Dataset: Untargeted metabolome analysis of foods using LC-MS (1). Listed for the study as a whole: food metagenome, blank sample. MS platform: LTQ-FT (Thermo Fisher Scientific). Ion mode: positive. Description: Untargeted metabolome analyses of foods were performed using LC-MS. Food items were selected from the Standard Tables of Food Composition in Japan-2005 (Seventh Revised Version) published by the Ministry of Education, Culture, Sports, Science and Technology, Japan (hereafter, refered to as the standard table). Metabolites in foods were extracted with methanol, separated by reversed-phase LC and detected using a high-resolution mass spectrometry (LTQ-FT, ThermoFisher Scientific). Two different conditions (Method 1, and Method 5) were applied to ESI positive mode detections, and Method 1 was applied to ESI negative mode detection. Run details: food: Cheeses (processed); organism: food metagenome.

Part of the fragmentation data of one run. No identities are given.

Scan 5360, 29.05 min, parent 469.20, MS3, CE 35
DOMINANT, 60-100%: 423.1575; 451.0932
MAJOR, 25-60%: 243.1730; 440.9671
MINOR, 5-25%: 356.0788
TRACE, 0-5%: 197.0641; 226.8288; 453.5281

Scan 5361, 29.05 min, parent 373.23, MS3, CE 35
DOMINANT, 60-100%: 226.0228
MAJOR, 25-60%: 356.2342
MINOR, 5-25%: 198.0210; 276.1416; 355.2661
TRACE, 0-5%: 258.1363; 259.1393

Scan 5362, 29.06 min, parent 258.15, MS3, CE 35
DOMINANT, 60-100%: 212.1704; 240.1425
MAJOR, 25-60%: 129.0213
MINOR, 5-25%: 82.9342
TRACE, 0-5%: 241.3047

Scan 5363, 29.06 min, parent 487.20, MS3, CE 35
DOMINANT, 60-100%: 469.1553
MAJOR, 25-60%: 451.0981
MINOR, 5-25%: 243.0813; 245.0590; 356.1800; 374.1890; 423.2005; 441.0493; 459.3142
TRACE, 0-5%: 227.1149; 358.1491

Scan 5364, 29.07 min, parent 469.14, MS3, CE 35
DOMINANT, 60-100%: 423.1339; 451.0724
MAJOR, 25-60%: 243.1714; 356.0485; 441.0987
MINOR, 5-25%: 197.1161
TRACE, 0-5%: 224.9185; 226.9556; 424.2124; 451.6880

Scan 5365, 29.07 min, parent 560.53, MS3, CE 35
DOMINANT, 60-100%: 551.8155
MAJOR, 25-60%: 543.1458
MINOR, 5-25%: 456.2664; 469.5071; 473.2502; 478.3215; 486.9828; 496.3109; 499.4724; 552.4984
TRACE, 0-5%: 396.6646; 457.2882; 474.3464; 537.4824

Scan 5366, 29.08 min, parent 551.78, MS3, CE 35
DOMINANT, 60-100%: 542.5204
MAJOR, 25-60%: 478.6605; 543.4559
MINOR, 5-25%: 400.3266; 422.3909; 431.3588; 455.5040; 460.8417; 469.5195; 484.2239; 499.3833; 519.9648; 528.5220; 534.2481

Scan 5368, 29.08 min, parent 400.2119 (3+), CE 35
DOMINANT, 60-100%: 345.4089; 417.6288; 473.9910; 508.5845; 517.5453
MAJOR, 25-60%: 365.2281
MINOR, 5-25%: 253.0719; 286.3651; 300.3766; 316.4051; 339.4030; 394.3288; 408.9432; 460.0528

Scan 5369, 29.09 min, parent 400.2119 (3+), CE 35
DOMINANT, 60-100%: 345.4948; 417.6354; 473.8753; 508.3791; 517.4362
MAJOR, 25-60%: 339.5457; 365.2670; 394.3882; 474.5778; 509.0078; 518.1664
MINOR, 5-25%: 253.1837; 300.3302; 408.9962

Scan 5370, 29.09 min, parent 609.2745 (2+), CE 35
DOMINANT, 60-100%: 560.5665
MINOR, 5-25%: 551.7042; 774.4933
TRACE, 0-5%: 346.1686; 486.8180; 552.4424; 600.3658; 847.4664

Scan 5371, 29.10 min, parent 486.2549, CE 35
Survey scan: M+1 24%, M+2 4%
DOMINANT, 60-100%: 258.1255; 259.1401; 373.2230
MAJOR, 25-60%: 276.0672; 374.2668
MINOR, 5-25%: 211.1031; 241.1167; 242.0453; 260.2007; 277.1095; 321.2987; 339.1972; 468.2666; 469.3398

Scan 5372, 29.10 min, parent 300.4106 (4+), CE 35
DOMINANT, 60-100%: 345.4027
MAJOR, 25-60%: 289.0250
MINOR, 5-25%: 258.9770; 284.6228; 339.3892; 351.4116
TRACE, 0-5%: 120.0510; 166.0863; 291.4992; 316.3837; 330.1634; 335.6068; 346.2671; 417.3167

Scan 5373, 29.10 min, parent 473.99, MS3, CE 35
DOMINANT, 60-100%: 460.0270
MAJOR, 25-60%: 235.1867; 451.8142; 452.4539
MINOR, 5-25%: 356.6614; 409.5773; 417.2575; 430.7342; 444.1351; 464.7938; 465.4466
TRACE, 0-5%: 304.0179; 405.3055; 442.9764

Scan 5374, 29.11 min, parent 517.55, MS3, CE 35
DOMINANT, 60-100%: 508.5826
MINOR, 5-25%: 417.3588; 435.3418; 473.8514
TRACE, 0-5%: 235.1435; 354.1952; 394.8719; 403.5264; 459.7278; 464.9641; 468.7230; 499.3620; 502.8234; 503.5936

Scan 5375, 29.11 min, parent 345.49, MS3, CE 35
DOMINANT, 60-100%: 335.2499
MAJOR, 25-60%: 339.4212
MINOR, 5-25%: 269.3772; 286.3427; 300.1514; 307.0506; 319.1374; 326.3701; 330.3832; 336.2060
TRACE, 0-5%: 228.3111; 235.1745; 316.6379; 331.2250

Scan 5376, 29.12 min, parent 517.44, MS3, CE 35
DOMINANT, 60-100%: 508.5828
MINOR, 5-25%: 417.4078; 435.2351; 473.9841; 503.4742
TRACE, 0-5%: 235.1490; 365.1858; 459.9771; 465.2884; 495.2623; 500.0730; 509.4568

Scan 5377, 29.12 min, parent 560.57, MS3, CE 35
DOMINANT, 60-100%: 551.9659
MINOR, 5-25%: 456.2816; 478.2699; 486.9750; 496.3187; 542.7791; 543.5570
TRACE, 0-5%: 259.0518; 353.2476; 371.2201; 457.3113; 469.4303; 474.2004; 499.3751

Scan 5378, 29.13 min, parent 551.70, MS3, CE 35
DOMINANT, 60-100%: 542.7536
MAJOR, 25-60%: 528.8444; 533.6352; 543.6057
MINOR, 5-25%: 241.6868; 371.1251; 382.4333; 469.2334; 478.3613; 486.8950; 499.2393; 518.5838; 519.9213; 534.5286

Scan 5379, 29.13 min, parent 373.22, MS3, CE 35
DOMINANT, 60-100%: 226.0037
MAJOR, 25-60%: 356.3048
MINOR, 5-25%: 198.1916; 276.1106; 355.3540
TRACE, 0-5%: 258.1450; 259.1039

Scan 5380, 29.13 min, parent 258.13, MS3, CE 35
DOMINANT, 60-100%: 212.0919; 240.1693
MAJOR, 25-60%: 128.9268
MINOR, 5-25%: 82.9605

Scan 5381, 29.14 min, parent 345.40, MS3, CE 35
DOMINANT, 60-100%: 330.2066; 335.2642; 339.3739
MAJOR, 25-60%: 286.4078; 300.3359; 335.9756
MINOR, 5-25%: 235.2111; 269.1625; 278.4209; 316.2529; 326.2586
TRACE, 0-5%: 207.1824; 333.4718; 338.3545

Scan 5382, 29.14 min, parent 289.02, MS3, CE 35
DOMINANT, 60-100%: 259.0451
MAJOR, 25-60%: 120.0039
MINOR, 5-25%: 268.7430
TRACE, 0-5%: 188.9349; 207.4207; 263.6027; 274.1454; 277.8406; 278.6699; 280.0171

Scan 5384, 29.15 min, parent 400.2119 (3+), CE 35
DOMINANT, 60-100%: 345.3872; 473.9940; 508.5561; 517.5779
MAJOR, 25-60%: 417.3407; 417.9419
MINOR, 5-25%: 286.2840; 300.2359; 339.3653; 365.2499; 394.4582; 408.9938; 526.5792; 600.4644

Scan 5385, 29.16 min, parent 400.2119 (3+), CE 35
DOMINANT, 60-100%: 345.5172; 417.6059; 474.0166; 508.5769; 517.5521
MAJOR, 25-60%: 394.4012
MINOR, 5-25%: 166.0350; 253.1048; 300.1732; 339.3581; 365.2386; 408.9435; 418.4080; 600.3929

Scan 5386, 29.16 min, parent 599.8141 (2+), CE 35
DOMINANT, 60-100%: 473.9859; 508.5740; 591.0950
MAJOR, 25-60%: 348.1155; 417.4396; 517.6041; 571.4703; 582.5021; 834.5247
MINOR, 5-25%: 235.1167; 365.3248; 459.9133; 555.4276; 581.8146

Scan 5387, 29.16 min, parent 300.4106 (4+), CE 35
DOMINANT, 60-100%: 345.3984
MAJOR, 25-60%: 289.0171
MINOR, 5-25%: 166.1026; 259.1946; 284.5812; 339.3687; 351.3932
TRACE, 0-5%: 120.0363; 291.5564; 316.3313; 330.1385; 336.1147; 417.4867

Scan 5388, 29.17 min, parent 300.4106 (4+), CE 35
DOMINANT, 60-100%: 345.4135
MINOR, 5-25%: 284.6631; 289.0678; 339.4712; 351.3986
TRACE, 0-5%: 120.0119; 165.9971; 259.0543; 286.1454; 291.6077; 316.3553; 330.0896; 335.9485; 417.3881

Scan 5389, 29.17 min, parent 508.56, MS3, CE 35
DOMINANT, 60-100%: 417.3632
MAJOR, 25-60%: 403.5014
MINOR, 5-25%: 235.1366; 348.1078; 354.3049; 399.1002; 408.2894; 451.7622; 459.7863; 486.6293; 494.3738; 495.0298; 499.7441
TRACE, 0-5%: 418.2170

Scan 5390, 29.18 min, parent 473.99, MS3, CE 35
DOMINANT, 60-100%: 460.0184
MAJOR, 25-60%: 451.8236; 465.0644
MINOR, 5-25%: 235.1110; 409.2162; 417.4033; 425.4096; 442.8568; 452.4521
TRACE, 0-5%: 235.9904; 403.5082; 410.1783; 430.4453; 438.4078

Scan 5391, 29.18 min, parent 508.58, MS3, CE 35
DOMINANT, 60-100%: 417.3427
MAJOR, 25-60%: 403.5101; 494.5319; 499.5693
MINOR, 5-25%: 235.2002; 354.4142; 399.1604; 418.3513; 451.7791; 460.5745; 486.5389; 495.4552; 500.6121
TRACE, 0-5%: 348.3387

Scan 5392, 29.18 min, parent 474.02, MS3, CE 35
DOMINANT, 60-100%: 451.9737; 459.9042
MAJOR, 25-60%: 465.0221
MINOR, 5-25%: 235.0960; 405.4660; 409.5481; 416.6624; 417.3230; 418.0923; 425.5902; 442.9786; 443.8183; 460.8501; 465.9397

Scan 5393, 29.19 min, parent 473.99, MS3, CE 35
DOMINANT, 60-100%: 459.9669
MAJOR, 25-60%: 451.9627; 465.0273
MINOR, 5-25%: 235.1072; 382.1230; 402.8838; 409.2463; 417.3086; 438.3975
TRACE, 0-5%: 207.0885; 405.8085; 425.6770; 430.7899; 456.9836

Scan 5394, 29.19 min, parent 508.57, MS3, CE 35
DOMINANT, 60-100%: 417.2624
MAJOR, 25-60%: 417.9549; 452.4689
MINOR, 5-25%: 386.8561; 396.1532; 399.8867; 403.2553; 408.3148; 418.7268; 459.7210; 490.8170; 494.7153; 499.4355; 500.7037

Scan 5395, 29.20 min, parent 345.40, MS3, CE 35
DOMINANT, 60-100%: 335.2617
MAJOR, 25-60%: 286.3743; 300.3294; 330.1394; 335.9751; 339.3789
MINOR, 5-25%: 200.9716; 235.0628; 269.1034; 316.3121; 326.2835
TRACE, 0-5%: 180.0509; 278.7418; 333.8741

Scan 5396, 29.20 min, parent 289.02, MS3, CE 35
DOMINANT, 60-100%: 259.0391
MINOR, 5-25%: 120.0951; 280.8257
TRACE, 0-5%: 120.9463

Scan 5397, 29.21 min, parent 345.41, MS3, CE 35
DOMINANT, 60-100%: 335.4467
MAJOR, 25-60%: 286.3813; 300.3309; 339.3891
MINOR, 5-25%: 235.2402; 278.3678; 316.3775; 326.2717; 330.2355
TRACE, 0-5%: 201.2158; 207.1892; 336.7212

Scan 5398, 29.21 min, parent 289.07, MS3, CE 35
DOMINANT, 60-100%: 258.9584
MINOR, 5-25%: 120.0370; 248.1387; 254.7386
TRACE, 0-5%: 118.0077; 268.7448; 278.2643

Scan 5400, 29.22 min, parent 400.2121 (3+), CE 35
DOMINANT, 60-100%: 345.4338; 474.0201; 508.6413; 517.5731
MAJOR, 25-60%: 417.6733
MINOR, 5-25%: 253.1418; 286.2634; 300.1677; 339.4888; 365.2452; 394.3585; 408.9539; 526.5903; 600.3599

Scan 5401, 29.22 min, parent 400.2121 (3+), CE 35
DOMINANT, 60-100%: 345.4309; 508.6099; 517.5787
MAJOR, 25-60%: 365.2561; 394.4063; 417.9498; 473.8572; 474.5323
MINOR, 5-25%: 253.1419; 300.3019; 339.3809; 388.4441; 409.0569; 417.2641

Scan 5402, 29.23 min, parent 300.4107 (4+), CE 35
DOMINANT, 60-100%: 345.3864
MINOR, 5-25%: 259.0343; 284.5858; 289.0345; 339.4200; 351.3355
TRACE, 0-5%: 120.0519; 166.0348; 286.3718; 291.6070; 316.4023; 330.1887; 417.4938

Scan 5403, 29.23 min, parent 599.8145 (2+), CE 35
DOMINANT, 60-100%: 417.4263; 473.8178; 508.5790; 571.4299; 582.2811; 591.1310
MAJOR, 25-60%: 235.1820; 348.2950; 460.0891; 474.4883; 517.3469; 834.5283
MINOR, 5-25%: 354.3322; 365.3225

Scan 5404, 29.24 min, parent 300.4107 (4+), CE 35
DOMINANT, 60-100%: 345.4283
MINOR, 5-25%: 166.0721; 259.0813; 284.5618; 289.1183; 339.3945; 351.3113
TRACE, 0-5%: 119.9525; 291.7896; 295.3145; 316.2923; 330.0955; 335.5764; 417.4383

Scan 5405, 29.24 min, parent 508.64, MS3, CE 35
DOMINANT, 60-100%: 417.3583
MINOR, 5-25%: 235.2259; 403.3444; 404.1364; 451.8105; 486.3675; 491.4612; 494.3790; 499.6821
TRACE, 0-5%: 348.3465; 365.3520; 418.3545; 465.1421; 487.0637

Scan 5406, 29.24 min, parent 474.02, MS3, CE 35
DOMINANT, 60-100%: 452.0028; 459.8243
MAJOR, 25-60%: 235.1930; 409.3423; 442.8432; 465.3155
MINOR, 5-25%: 207.2043; 382.1711; 405.4974; 417.6682; 425.5117; 438.4794; 443.7947; 460.5311

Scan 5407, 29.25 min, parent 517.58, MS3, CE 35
DOMINANT, 60-100%: 508.5213
MINOR, 5-25%: 417.5574; 474.2547; 499.6266; 503.5557
TRACE, 0-5%: 435.3499; 459.9360

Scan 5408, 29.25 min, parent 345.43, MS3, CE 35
DOMINANT, 60-100%: 335.4359
MAJOR, 25-60%: 339.3728
MINOR, 5-25%: 201.0597; 235.0993; 286.5841; 300.3502; 326.3604; 330.0811; 340.0908
TRACE, 0-5%: 183.1509; 269.2800; 301.2196; 317.1075; 324.6100

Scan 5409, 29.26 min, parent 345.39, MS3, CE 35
DOMINANT, 60-100%: 335.2236
MAJOR, 25-60%: 286.3270; 300.2720; 335.9460; 339.3926
MINOR, 5-25%: 235.1710; 278.6120; 316.3337; 326.2586; 330.2097
TRACE, 0-5%: 201.1165; 269.5518; 300.8964; 307.0043

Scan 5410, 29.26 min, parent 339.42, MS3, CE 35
DOMINANT, 60-100%: 326.2238
MAJOR, 25-60%: 269.3171; 278.9103; 286.3207; 324.7512; 327.0577
MINOR, 5-25%: 183.2175; 295.3521; 312.4238; 327.9249; 333.8942
TRACE, 0-5%: 150.0991; 167.3439; 207.1371

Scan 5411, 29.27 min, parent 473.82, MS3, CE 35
DOMINANT, 60-100%: 460.0300
MAJOR, 25-60%: 235.1793; 451.8425; 464.8155
MINOR, 5-25%: 365.3622; 405.3532; 408.7617; 409.4662; 417.5409; 425.7382; 442.8790; 443.9854; 450.8238; 465.5006

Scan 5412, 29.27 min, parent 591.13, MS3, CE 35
DOMINANT, 60-100%: 582.2557
MAJOR, 25-60%: 474.1445
MINOR, 5-25%: 211.1938; 408.3957; 417.4505; 513.3414; 517.9312; 532.3904; 564.3243; 570.4952; 571.6159; 577.1833; 582.8968; 583.5453

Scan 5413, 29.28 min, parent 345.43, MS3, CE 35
DOMINANT, 60-100%: 335.4139
MAJOR, 25-60%: 339.3464
MINOR, 5-25%: 235.0717; 286.2505; 286.8673; 300.1805; 316.4433; 326.2762; 330.2158
TRACE, 0-5%: 210.2346; 278.5684; 336.4125; 337.2949; 338.3052

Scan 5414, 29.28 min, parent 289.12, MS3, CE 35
DOMINANT, 60-100%: 259.0548
MINOR, 5-25%: 120.0668
TRACE, 0-5%: 259.9466; 277.7101; 280.1516

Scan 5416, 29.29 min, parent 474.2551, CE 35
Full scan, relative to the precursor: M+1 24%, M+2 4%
DOMINANT, 60-100%: 246.1952; 342.1719; 456.2038
MAJOR, 25-60%: 229.0324
MINOR, 5-25%: 324.1285; 438.2144; 439.2208; 457.2382
TRACE, 0-5%: 201.1494; 297.1698

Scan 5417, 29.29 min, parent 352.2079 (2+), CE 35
DOMINANT, 60-100%: 503.3732
MAJOR, 25-60%: 343.2891
MINOR, 5-25%: 173.0039; 201.0874
TRACE, 0-5%: 504.3275; 571.3304

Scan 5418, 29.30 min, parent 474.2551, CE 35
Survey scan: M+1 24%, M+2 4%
DOMINANT, 60-100%: 246.1538; 457.2265
MAJOR, 25-60%: 247.1126; 342.1406; 343.0837; 456.2011
MINOR, 5-25%: 229.0171; 230.0725; 297.1600; 324.1406; 325.1369; 439.2618; 440.2020; 458.2937

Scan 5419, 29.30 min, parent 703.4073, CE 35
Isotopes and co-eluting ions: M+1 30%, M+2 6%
DOMINANT, 60-100%: 686.4614
MINOR, 5-25%: 458.4161; 571.4678
TRACE, 0-5%: 543.4756; 589.4891

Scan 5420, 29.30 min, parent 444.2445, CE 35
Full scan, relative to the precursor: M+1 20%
DOMINANT, 60-100%: 244.1374
TRACE, 0-5%: 227.0639

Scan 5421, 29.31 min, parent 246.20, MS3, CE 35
DOMINANT, 60-100%: 229.0741
MAJOR, 25-60%: 132.9628
MINOR, 5-25%: 228.0361
TRACE, 0-5%: 211.1323; 217.6296

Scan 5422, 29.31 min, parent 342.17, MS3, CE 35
DOMINANT, 60-100%: 229.0819; 324.1064
MINOR, 5-25%: 278.1548; 295.9261; 297.0638
TRACE, 0-5%: 201.1419; 313.5855

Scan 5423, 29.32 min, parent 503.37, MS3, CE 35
DOMINANT, 60-100%: 486.3674
MINOR, 5-25%: 371.2053
TRACE, 0-5%: 241.2250; 258.1980; 459.3764

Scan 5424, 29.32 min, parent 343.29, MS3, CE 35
DOMINANT, 60-100%: 334.7387
MINOR, 5-25%: 299.8176; 300.7278
TRACE, 0-5%: 133.0286; 173.0895; 325.5851

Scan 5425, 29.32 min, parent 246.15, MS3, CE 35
DOMINANT, 60-100%: 229.0710
MAJOR, 25-60%: 132.9686
MINOR, 5-25%: 228.1199
TRACE, 0-5%: 86.4346

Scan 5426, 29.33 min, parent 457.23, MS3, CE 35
DOMINANT, 60-100%: 247.1959; 439.1474
MAJOR, 25-60%: 246.2430; 325.0822; 393.2173; 440.2276
MINOR, 5-25%: 133.0117; 210.9688; 229.0805; 230.1532; 324.1246; 411.3934
TRACE, 0-5%: 285.6087; 356.2679

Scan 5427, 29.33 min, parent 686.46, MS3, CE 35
DOMINANT, 60-100%: 614.4665
MAJOR, 25-60%: 458.3018; 573.3395; 668.5002; 669.4666
MINOR, 5-25%: 469.4159; 554.4161; 571.5305; 588.4946; 625.4514; 641.4205; 642.3653; 651.4974; 658.4952

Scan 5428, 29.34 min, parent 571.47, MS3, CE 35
DOMINANT, 60-100%: 458.3199; 543.5214
TRACE, 0-5%: 414.8231

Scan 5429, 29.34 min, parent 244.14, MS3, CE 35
DOMINANT, 60-100%: 147.0571; 227.0827
MINOR, 5-25%: 129.8916; 226.0265
TRACE, 0-5%: 198.1560

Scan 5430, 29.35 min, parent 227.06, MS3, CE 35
DOMINANT, 60-100%: 69.8151; 199.2057; 209.4013

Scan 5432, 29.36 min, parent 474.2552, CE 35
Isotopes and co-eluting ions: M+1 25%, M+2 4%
DOMINANT, 60-100%: 246.1003; 342.1022; 456.1985
MAJOR, 25-60%: 229.1082; 324.1229
MINOR, 5-25%: 438.1743; 439.1826; 457.2444
TRACE, 0-5%: 296.0075; 297.1871

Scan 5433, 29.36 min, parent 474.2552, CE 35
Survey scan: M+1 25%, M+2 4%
DOMINANT, 60-100%: 246.1037; 342.1017; 456.2093
MAJOR, 25-60%: 228.9661; 247.1189; 343.1939; 457.1817
MINOR, 5-25%: 229.9983; 324.0486; 325.1176; 438.2118; 439.2105; 440.2827; 458.2751

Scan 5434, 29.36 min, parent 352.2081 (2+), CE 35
DOMINANT, 60-100%: 503.4023
MAJOR, 25-60%: 343.2824
MINOR, 5-25%: 173.1263; 201.0692; 571.4421
TRACE, 0-5%: 504.4626

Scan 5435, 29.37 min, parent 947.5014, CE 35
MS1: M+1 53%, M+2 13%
DOMINANT, 60-100%: 474.1873
MINOR, 5-25%: 784.4473; 830.3982; 848.4610; 849.5377; 893.4100; 929.3860
TRACE, 0-5%: 728.3676; 745.6290; 812.5925; 813.5787; 911.8303; 912.4388; 928.5228

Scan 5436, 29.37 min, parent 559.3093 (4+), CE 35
DOMINANT, 60-100%: 701.8453
MAJOR, 25-60%: 583.0599; 620.7937; 658.6758
MINOR, 5-25%: 431.8057; 526.5699; 549.8754; 550.9020; 695.9355; 1993.0807
TRACE, 0-5%: 506.9246; 1959.4984; 1982.7875; 1990.7543

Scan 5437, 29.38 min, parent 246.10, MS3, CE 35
DOMINANT, 60-100%: 229.1430
MAJOR, 25-60%: 132.9360
MINOR, 5-25%: 228.1194
TRACE, 0-5%: 85.9554; 87.0811; 211.0382

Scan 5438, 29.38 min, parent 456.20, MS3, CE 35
DOMINANT, 60-100%: 246.1645
MAJOR, 25-60%: 324.1286; 438.2377
MINOR, 5-25%: 132.9319; 228.1210; 229.0384; 439.2846
TRACE, 0-5%: 295.6480; 342.1784; 411.1867

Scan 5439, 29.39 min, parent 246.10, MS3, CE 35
DOMINANT, 60-100%: 132.9331; 229.0696
MINOR, 5-25%: 227.9473
TRACE, 0-5%: 85.9094; 200.3220; 211.1005

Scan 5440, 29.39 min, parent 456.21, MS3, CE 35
DOMINANT, 60-100%: 246.1621
MINOR, 5-25%: 133.0773; 228.0928; 228.9291; 324.0744; 438.1912; 439.2653
TRACE, 0-5%: 183.1281; 211.0991

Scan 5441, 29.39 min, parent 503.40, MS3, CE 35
DOMINANT, 60-100%: 486.3377
MINOR, 5-25%: 371.2707
TRACE, 0-5%: 258.0994; 389.0544; 459.3138

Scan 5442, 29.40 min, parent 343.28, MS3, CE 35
DOMINANT, 60-100%: 334.8146
MINOR, 5-25%: 299.8088; 325.7565
TRACE, 0-5%: 246.0493; 291.4162; 300.7999

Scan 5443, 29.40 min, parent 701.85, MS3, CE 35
DOMINANT, 60-100%: 663.9637; 690.0130
MAJOR, 25-60%: 620.9168; 625.6923; 645.1729; 659.0295; 668.5927; 686.9040; 690.6216
MINOR, 5-25%: 619.9894; 652.7145; 654.4844; 658.1379; 692.2690

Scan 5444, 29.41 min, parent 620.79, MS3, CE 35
DOMINANT, 60-100%: 587.6081; 608.8681; 611.2396
MAJOR, 25-60%: 544.7252; 549.8527; 577.8205; 582.6385; 583.2816; 586.8751; 588.2770
MINOR, 5-25%: 558.5425; 563.8818; 565.8599; 605.5337

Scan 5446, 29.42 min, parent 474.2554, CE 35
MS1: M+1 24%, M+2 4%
DOMINANT, 60-100%: 246.1133; 342.0861; 456.1852
MAJOR, 25-60%: 229.1473; 324.0475
MINOR, 5-25%: 438.1467; 439.1677; 457.1947
TRACE, 0-5%: 201.2076; 210.9146; 295.9031; 297.1670

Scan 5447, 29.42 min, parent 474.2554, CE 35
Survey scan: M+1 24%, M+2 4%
DOMINANT, 60-100%: 246.1099; 342.1347; 457.1891
MAJOR, 25-60%: 229.0600; 247.1107; 343.1974; 456.1674
MINOR, 5-25%: 230.1387; 324.0535; 325.1531; 439.1910; 440.1492; 458.2729
TRACE, 0-5%: 297.2230

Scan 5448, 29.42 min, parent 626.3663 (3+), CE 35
DOMINANT, 60-100%: 583.0803
MINOR, 5-25%: 550.1115; 573.7344; 577.2068; 614.7825; 647.2353; 824.2758
TRACE, 0-5%: 585.2271; 680.1611; 759.7260; 873.9468

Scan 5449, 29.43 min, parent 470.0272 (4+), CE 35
DOMINANT, 60-100%: 583.0305
MAJOR, 25-60%: 550.1038
MINOR, 5-25%: 412.7473; 430.3135; 437.4872
TRACE, 0-5%: 431.0350; 438.6372

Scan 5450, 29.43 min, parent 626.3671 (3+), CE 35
DOMINANT, 60-100%: 583.0178
MINOR, 5-25%: 549.9433; 573.5962; 577.1456; 647.1950; 824.1188; 824.7554; 873.8098
TRACE, 0-5%: 519.5561; 544.0768; 585.4095; 614.6180; 680.2225; 759.7776

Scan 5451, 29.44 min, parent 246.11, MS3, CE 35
DOMINANT, 60-100%: 229.2019
MAJOR, 25-60%: 133.0613
MINOR, 5-25%: 228.1949
TRACE, 0-5%: 201.2489

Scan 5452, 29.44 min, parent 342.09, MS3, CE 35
DOMINANT, 60-100%: 229.0549; 324.0440
MINOR, 5-25%: 278.2635; 296.0134; 297.1115
TRACE, 0-5%: 313.9447

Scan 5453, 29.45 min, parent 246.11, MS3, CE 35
DOMINANT, 60-100%: 229.0814
MAJOR, 25-60%: 132.9547
MINOR, 5-25%: 228.1752
TRACE, 0-5%: 211.0717

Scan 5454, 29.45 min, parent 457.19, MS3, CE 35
DOMINANT, 60-100%: 246.1126; 439.1317
MAJOR, 25-60%: 132.9699; 229.1267; 247.1765
MINOR, 5-25%: 133.9344; 211.1181; 228.0823; 324.1894; 325.1230; 344.2360; 393.1814; 438.1620; 440.0845

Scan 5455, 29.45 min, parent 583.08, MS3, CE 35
DOMINANT, 60-100%: 550.0237; 571.3652; 573.6368
MAJOR, 25-60%: 567.6093
MINOR, 5-25%: 454.3875; 497.6118; 507.0134; 519.4743; 520.6096; 526.0981; 538.9272; 540.1318; 544.5262; 545.3085

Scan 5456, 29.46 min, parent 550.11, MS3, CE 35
DOMINANT, 60-100%: 540.6465
MAJOR, 25-60%: 511.6206; 519.6400; 537.8159; 538.6295
MINOR, 5-25%: 460.4467; 463.1134; 481.6592; 487.6289; 492.0593; 493.1002; 507.0468; 523.7565; 545.8822
